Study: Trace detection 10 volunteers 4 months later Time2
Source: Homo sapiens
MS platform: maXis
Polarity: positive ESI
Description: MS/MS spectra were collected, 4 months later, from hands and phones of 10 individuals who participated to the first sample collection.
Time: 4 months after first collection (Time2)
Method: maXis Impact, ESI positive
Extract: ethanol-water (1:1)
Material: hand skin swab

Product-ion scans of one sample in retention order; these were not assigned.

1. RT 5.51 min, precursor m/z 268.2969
143.0931|4.0
145.1095|4.3
165.0842|4.3
172.0660|4.1
173.0883|4.0
179.0040|4.3
185.1151|4.3
199.2473|4.9
250.1855|4.0
268.2998|100.0

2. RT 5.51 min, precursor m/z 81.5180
79.0159|100.0
79.5155|26.0

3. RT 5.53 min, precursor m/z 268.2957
85.1014|7.4
95.0795|8.0
113.0577|7.2
155.1130|6.7
209.0256|6.7
210.2243|7.0
229.0769|7.8
245.0680|7.5
251.1969|6.5
268.2974|100.0

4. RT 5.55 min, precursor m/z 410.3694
123.1131|12.1
333.3178|11.6
338.3454|26.3
348.3243|20.8
350.3480|10.2
367.1591|13.2
367.3629|12.4
371.1594|13.4
376.3224|44.7
410.3744|100.0

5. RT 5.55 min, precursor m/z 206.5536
105.0320|100.0
106.0344|21.6
125.9908|19.9
160.9917|21.6
179.0043|19.9
180.0004|20.2
195.0477|65.1
197.0164|42.8
203.0862|19.2
204.0580|21.3

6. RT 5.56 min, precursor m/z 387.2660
99.1154|8.6
171.1065|8.2
201.1487|12.9
212.1592|8.6
245.1421|12.7
269.1729|13.7
354.1854|7.9
367.1479|12.1
385.1627|14.5
387.2665|100.0

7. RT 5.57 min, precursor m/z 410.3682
333.3056|26.6
338.3430|24.3
348.3247|23.7
350.1457|22.1
350.3446|26.0
367.1440|24.7
367.3707|23.3
368.1391|20.2
376.3163|25.1
410.3737|100.0

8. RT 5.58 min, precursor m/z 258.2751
76.0785|13.4
99.0819|13.9
117.0927|14.6
157.0949|14.8
171.1039|15.0
190.1090|13.1
236.1190|13.6
241.2147|18.3
256.3064|28.2
258.2768|100.0

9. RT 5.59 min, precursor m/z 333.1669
129.1649|9.6
150.0606|9.3
151.0678|9.6
227.0543|9.6
253.0708|10.4
253.1722|11.0
253.2119|100.0
254.2119|10.9
329.0722|9.9
331.1946|12.6

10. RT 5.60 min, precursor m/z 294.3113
83.0828|5.7
109.0995|6.4
135.1175|5.3
187.1350|5.5
253.1408|5.4
254.8851|6.2
265.2418|6.5
275.1243|5.8
275.1960|7.5
294.3152|100.0

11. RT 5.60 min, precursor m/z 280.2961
87.9318|5.1
97.1049|4.6
100.0727|4.6
133.1076|5.1
135.9098|5.8
141.0930|5.5
159.1219|6.0
261.1831|4.9
262.1263|4.8
280.2995|100.0

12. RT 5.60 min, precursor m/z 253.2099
109.1037|100.0
113.0111|56.5
125.1277|53.0
153.1205|57.4
155.1402|59.1
210.9376|62.6
211.0880|62.6
227.0543|61.7
232.1053|58.3
234.1169|55.7

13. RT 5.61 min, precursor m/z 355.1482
131.0842|2.7
142.9389|10.0
209.0631|2.9
261.2187|2.9
313.1840|3.5
331.1934|11.9
333.1677|2.8
353.0703|2.7
353.2325|4.3
355.1521|100.0

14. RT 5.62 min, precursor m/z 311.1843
85.1000|100.0
99.1189|46.9
113.1331|44.6
114.1332|29.6
165.1225|28.6
236.1068|28.6
251.1276|30.1
277.2359|30.5
293.2066|30.5
295.2252|54.9

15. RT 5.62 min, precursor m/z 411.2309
268.2748|9.5
289.1303|9.1
306.2917|8.2
348.3377|8.2
367.3580|8.7
376.1582|11.7
376.3206|17.0
382.3051|8.7
405.1924|8.4
411.2349|100.0

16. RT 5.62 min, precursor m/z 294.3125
95.0854|7.1
130.0531|7.1
135.1152|6.8
151.1143|7.6
198.2218|7.1
254.1899|7.0
270.1230|7.6
277.1883|7.0
277.2193|8.4
294.3134|100.0

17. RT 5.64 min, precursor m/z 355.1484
142.9376|15.7
152.0744|5.4
171.0182|5.1
275.2006|9.4
285.6855|5.3
313.1803|5.5
331.2031|6.5
334.1429|4.5
344.2077|5.0
355.1534|100.0

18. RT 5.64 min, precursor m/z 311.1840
85.1010|100.0
86.1032|56.3
91.0554|55.6
99.1173|54.1
128.1446|48.1
215.8512|49.6
249.2138|60.7
263.0781|62.2
292.1616|48.9
311.1842|80.0

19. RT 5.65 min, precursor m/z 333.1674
112.0506|13.4
149.0592|22.0
189.1609|12.7
253.2137|100.0
254.2153|23.6
294.1573|14.0
325.2137|16.5
331.1823|16.7
331.2385|13.1
331.3112|12.9

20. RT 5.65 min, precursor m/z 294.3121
107.0823|7.0
115.0408|6.3
133.0986|6.5
137.1309|7.7
141.1287|6.5
145.1024|6.5
149.0632|7.2
198.2157|10.8
199.2287|10.6
294.3140|100.0

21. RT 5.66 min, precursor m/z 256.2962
121.0998|10.1
123.0790|15.7
127.0810|11.1
135.1175|11.7
149.1214|10.4
217.0046|10.4
221.1918|20.4
239.1316|12.7
240.2069|10.4
256.2977|100.0

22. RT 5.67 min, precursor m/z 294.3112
95.0834|5.4
139.0696|5.1
142.1138|5.1
168.0921|5.2
169.0741|6.0
170.1264|5.5
181.1196|5.3
198.2230|13.8
280.1317|6.7
294.3140|100.0

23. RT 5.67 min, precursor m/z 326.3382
117.0302|5.9
191.0376|4.8
235.2053|5.8
257.1173|5.8
259.8853|4.9
267.2650|6.0
282.1506|5.9
297.1718|5.2
324.3310|5.1
326.3412|100.0

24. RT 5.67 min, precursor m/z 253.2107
91.0572|62.0
97.0988|54.9
100.1145|53.1
111.1170|54.0
122.1116|52.2
135.1151|50.4
161.1316|54.0
217.1864|100.0
237.1108|52.2
253.2133|81.4

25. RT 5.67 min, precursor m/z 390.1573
125.0542|32.0
202.9727|31.5
223.0773|35.0
243.1665|32.0
287.1892|100.0
313.1494|42.7
319.1282|36.0
349.1831|42.1
350.1544|41.6
367.1467|43.1

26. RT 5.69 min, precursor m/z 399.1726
116.0739|2.3
142.9359|7.2
282.2797|18.8
283.2789|2.7
319.2847|3.9
357.1488|7.4
358.1422|2.4
358.1670|2.8
397.3051|2.3
399.1778|100.0

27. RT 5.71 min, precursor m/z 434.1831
223.1334|14.0
243.1647|24.9
261.1710|14.3
287.1906|22.8
313.2031|26.5
331.2139|54.0
393.1631|45.5
394.1637|14.5
411.1723|100.0
429.1848|24.6

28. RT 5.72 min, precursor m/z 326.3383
121.0602|5.4
129.0561|5.5
169.1178|5.9
193.1557|6.0
223.0917|5.5
267.2690|6.2
268.2625|6.9
288.1761|6.5
291.2044|5.4
326.3409|100.0

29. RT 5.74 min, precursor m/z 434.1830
225.1507|44.4
243.1621|48.2
261.1684|27.2
287.1868|26.3
313.2008|36.7
331.2109|52.1
350.2235|23.0
393.1599|73.7
411.1718|100.0
412.1740|34.4

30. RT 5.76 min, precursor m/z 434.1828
239.1306|20.4
244.1653|25.8
261.1753|21.8
287.1938|25.8
331.2176|23.5
357.2321|36.3
393.1578|25.2
411.1756|100.0
412.1651|46.8
429.1825|23.8

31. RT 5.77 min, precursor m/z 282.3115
110.0475|7.9
112.1221|8.3
133.0985|7.9
155.1427|7.0
191.1036|6.3
195.1055|8.6
212.1129|6.0
266.0074|7.7
276.0131|6.8
282.3141|100.0

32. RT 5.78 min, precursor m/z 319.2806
85.1014|14.1
89.0597|52.8
99.1163|20.7
133.0895|16.5
151.0970|100.0
211.2067|13.9
234.1171|16.1
245.0619|15.8
275.1443|29.9
319.2827|65.4

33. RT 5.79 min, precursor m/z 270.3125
81.0725|5.2
90.0546|12.3
99.0798|3.9
141.1266|3.9
149.1361|4.5
215.1354|4.2
223.1964|5.5
226.0659|4.2
229.2128|4.4
270.3153|100.0

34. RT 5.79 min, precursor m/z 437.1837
225.1476|65.9
241.1473|75.1
243.1602|58.1
268.1738|55.3
269.1789|72.3
287.1892|68.1
313.2117|100.0
332.2138|56.7
357.2315|70.9
375.2469|99.3

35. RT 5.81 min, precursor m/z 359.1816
125.0967|8.6
148.9875|100.0
149.9876|11.3
161.9995|7.0
166.1036|7.6
166.9987|20.6
189.0542|7.3
225.0766|6.8
290.1636|7.1
298.2746|7.1

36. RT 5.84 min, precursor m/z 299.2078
106.0587|7.5
107.0700|9.3
133.0712|16.1
137.0564|9.0
151.1506|8.5
240.2383|7.3
261.0486|8.7
283.2990|9.2
297.3258|11.5
299.2110|100.0

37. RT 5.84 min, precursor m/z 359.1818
107.0889|12.9
148.9884|100.0
158.9942|12.2
166.9996|21.7
199.1633|13.3
217.1403|15.7
321.1923|17.8
341.2567|12.0
357.3394|14.2
359.1839|53.5

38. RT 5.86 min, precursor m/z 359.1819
137.1333|13.9
148.9885|100.0
149.9893|17.8
166.9926|19.1
171.1009|20.3
269.1593|16.1
296.2968|15.0
331.1594|15.6
357.2529|20.1
359.1871|48.4

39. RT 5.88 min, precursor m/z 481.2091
243.1644|24.9
269.1762|29.3
331.2132|17.8
399.2493|16.3
401.2567|24.0
419.2695|25.2
428.1768|13.2
437.1939|24.8
443.2018|20.4
481.2130|100.0

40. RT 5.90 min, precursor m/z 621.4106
147.8288|4.4
281.9066|4.3
309.2838|5.3
392.2017|4.9
461.1449|4.3
599.2767|4.4
619.2986|8.1
619.3388|7.8
619.3789|6.6
621.4171|100.0

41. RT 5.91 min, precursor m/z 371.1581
99.0797|12.2
128.1084|11.5
263.2397|11.8
268.2609|14.5
282.2896|12.0
318.3197|11.7
328.2020|20.1
336.3275|12.2
346.2195|33.4
371.1620|100.0

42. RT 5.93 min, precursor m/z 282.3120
95.0484|4.2
125.0942|3.9
201.0802|5.1
215.0621|5.1
223.2407|4.3
239.1513|4.5
241.1424|4.8
245.1364|3.8
263.0745|3.8
282.3158|100.0

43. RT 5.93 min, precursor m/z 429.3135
89.0645|11.5
97.0987|9.1
189.1660|8.6
209.1291|9.3
239.1623|8.9
318.1562|8.3
325.3209|8.5
367.1529|12.5
394.1669|8.7
429.3155|100.0

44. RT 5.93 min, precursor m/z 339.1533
127.1528|13.5
142.9383|39.8
296.2928|91.0
315.1035|13.3
323.2458|22.8
337.0908|18.5
337.2090|23.0
337.2383|14.0
337.2821|16.8
339.1574|100.0

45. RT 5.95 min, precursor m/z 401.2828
151.0968|2.7
232.1325|2.8
273.1898|2.7
296.2937|19.1
297.2938|8.0
319.2838|4.1
355.2010|2.7
399.1772|4.4
399.2646|4.0
401.2880|100.0

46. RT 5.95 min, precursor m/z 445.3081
133.0840|8.4
195.1223|6.5
363.2351|4.2
363.3117|29.1
364.3148|7.0
366.3308|5.1
383.1591|5.8
443.2046|16.5
443.2442|4.1
445.3127|100.0

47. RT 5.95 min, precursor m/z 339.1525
85.0977|14.9
142.9357|33.6
296.2924|62.5
310.7344|17.7
321.2129|16.4
329.7042|15.1
337.0982|35.9
337.2254|23.6
337.3405|15.1
339.1555|100.0

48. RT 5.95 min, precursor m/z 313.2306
149.0552|9.8
255.2305|10.1
271.3147|9.0
283.1744|9.0
285.2311|8.9
290.1698|9.2
292.1531|10.2
297.2404|8.9
311.3539|27.1
313.2318|100.0

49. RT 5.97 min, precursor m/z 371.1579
117.0606|11.5
201.1624|10.8
229.0715|12.3
229.1438|12.3
245.0684|11.1
268.2720|14.4
269.2460|11.5
353.3026|12.2
369.2412|11.8
371.1618|100.0

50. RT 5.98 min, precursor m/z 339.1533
142.9383|21.5
159.1121|20.2
171.1016|20.8
211.2127|49.5
233.0679|19.9
265.1321|20.2
296.2888|51.1
337.1132|100.0
337.1933|23.5
337.2356|35.5

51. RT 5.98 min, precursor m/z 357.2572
125.0948|14.9
148.9881|28.1
189.1199|13.5
245.0652|13.5
269.2513|19.0
296.2925|18.0
297.2939|18.8
317.1726|17.6
355.7159|16.4
357.2595|100.0

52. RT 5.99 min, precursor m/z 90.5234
79.0168|54.3
88.0029|53.6
88.0207|100.0
90.5234|52.7

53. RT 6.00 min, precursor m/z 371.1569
135.1131|8.3
136.9259|9.7
155.1033|8.6
179.1073|8.0
268.2635|19.3
330.1958|8.2
345.2130|11.0
353.2697|11.5
369.1679|12.6
371.1610|100.0

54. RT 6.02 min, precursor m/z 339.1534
89.0570|9.1
107.0861|11.0
109.0995|8.9
123.0767|9.9
142.9383|17.1
293.0858|10.5
296.2924|14.8
297.2333|10.5
337.0946|12.5
339.1561|100.0

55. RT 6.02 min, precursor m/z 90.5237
79.0153|58.2
79.2937|21.7
81.5497|19.4
82.6154|4.7
88.0232|100.0
90.5232|37.2

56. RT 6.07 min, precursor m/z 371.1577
97.1034|11.2
182.0383|9.6
183.1167|9.2
183.1382|9.8
251.1782|10.3
329.1911|11.8
333.2122|17.3
351.2143|9.6
353.2669|12.1
371.1630|100.0

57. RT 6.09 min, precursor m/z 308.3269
91.0535|5.0
155.1056|4.1
161.0989|5.2
190.1667|4.4
249.1414|5.2
263.2006|6.7
289.2131|4.7
291.2322|4.7
306.2429|4.4
308.3305|100.0

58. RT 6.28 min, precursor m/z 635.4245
155.0938|8.1
166.0881|8.1
171.1144|7.9
284.3279|9.8
339.1656|13.0
365.1366|62.0
366.1364|19.2
633.3250|9.1
633.3934|8.6
635.4338|100.0

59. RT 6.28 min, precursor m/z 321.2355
93.0662|79.8
104.0334|77.0
150.1342|77.0
161.1292|70.3
193.1590|68.9
240.1423|97.3
263.2317|77.0
281.2448|71.6
304.1810|73.0
306.1523|100.0

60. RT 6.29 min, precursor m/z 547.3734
85.1015|2.8
261.1223|2.9
267.1656|2.8
383.2204|3.2
396.2090|3.1
453.7432|2.8
529.2797|2.8
544.3374|3.2
545.3447|4.6
547.3812|100.0
